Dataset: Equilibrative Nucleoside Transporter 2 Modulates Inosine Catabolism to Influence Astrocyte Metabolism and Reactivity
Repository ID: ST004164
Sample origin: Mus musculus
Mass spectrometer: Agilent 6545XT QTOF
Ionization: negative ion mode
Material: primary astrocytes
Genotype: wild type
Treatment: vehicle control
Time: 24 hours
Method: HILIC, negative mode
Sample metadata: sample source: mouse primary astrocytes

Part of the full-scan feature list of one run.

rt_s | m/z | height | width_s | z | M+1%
705 | 147.0 | 1.1e3 | 50 | - | -
707 | 463.0 | 7.4e2 | 4 | - | -
707 | 544.4 | 6.8e2 | 43 | - | -
707 | 617.1 | 5.5e2 | 54 | - | -
708 | 463.0 | 7.3e2 | 6 | - | -
709 | 456.0 | 6.2e2 | 30 | - | -
709 | 120.0 | 5.7e2 | 6 | - | -
709 | 372.1 | 4.9e2 | 88 | - | -
709 | 484.4 | 4.7e2 | 71 | - | -
709 | 282.7 | 4.3e2 | 11 | - | -
709 | 617.4 | 4.3e2 | 43 | - | -
710 | 312.1 | 4.3e2 | 14 | - | -
711 | 622.8 | 4.2e2 | 44 | - | -
712 | 471.4 | 3.9e2 | 23 | - | -
714 | 463.1 | 7.3e2 | 12 | - | -
716 | 120.0 | 6.6e2 | 11 | - | -
716 | 478.4 | 5.2e2 | 72 | - | -
716 | 456.2 | 4.5e2 | 20 | - | -
717 | 477.7 | 1.1e3 | 77 | - | -
717 | 467.1 | 6.1e2 | 33 | - | -
717 | 451.6 | 4.4e2 | 22 | - | -
717 | 451.9 | 3.8e2 | 8 | - | -
721 | 467.3 | 4.1e2 | 24 | - | -
721 | 469.4 | 4.6e2 | 87 | - | -
722 | 456.1 | 4.7e2 | 29 | - | -
726 | 456.3 | 3.8e2 | 4 | - | -
726 | 463.0 | 6.1e2 | 3 | - | -
727 | 545.1 | 3.9e2 | 4 | - | -
727 | 467.1 | 6.4e2 | 31 | - | -
728 | 463.0 | 5.5e2 | 3 | - | -
732 | 85.0 | 5.3e2 | 54 | - | -
733 | 83.0 | 1.3e3 | 48 | - | -
733 | 120.0 | 4.4e2 | 16 | - | -
734 | 463.0 | 5.2e2 | 14 | - | -
736 | 100.9 | 5.8e3 | 56 | - | -
737 | 98.9 | 2.1e4 | 55 | - | -
744 | 147.0 | 1.2e3 | 85 | - | -
744 | 478.1 | 8.4e2 | 68 | - | -
744 | 463.1 | 4.8e2 | 7 | - | -
747 | 467.0 | 4.5e2 | 13 | - | -
748 | 146.0 | 1.3e4 | 260 | - | -
748 | 463.0 | 5.4e2 | 7 | - | -
751 | 463.0 | 5.5e2 | 10 | - | -
752 | 66.0 | 1.2e3 | 72 | - | -
756 | 234.0 | 1.9e3 | 102 | - | -
758 | 190.0 | 5.9e3 | 129 | - | -
764 | 463.1 | 5.3e2 | 9 | - | -
764 | 73.0 | 4.5e2 | 36 | - | -
789 | 80.9 | 3.9e2 | 108 | - | -
792 | 78.9 | 4.1e2 | 9 | - | -
795 | 99.0 | 4.4e2 | 53 | - | -
809 | 73.0 | 4.2e2 | 100 | - | -
841 | 99.0 | 4.1e2 | 33 | - | -
887 | 157.0 | 4.1e2 | 51 | - | -
897 | 283.3 | 3.8e2 | 29 | - | -
904 | 73.0 | 4.3e2 | 15 | - | -
916 | 99.0 | 4.4e2 | 3 | - | -
931 | 69.0 | 4.1e2 | 18 | - | -
947 | 157.0 | 4.1e2 | 8 | - | -
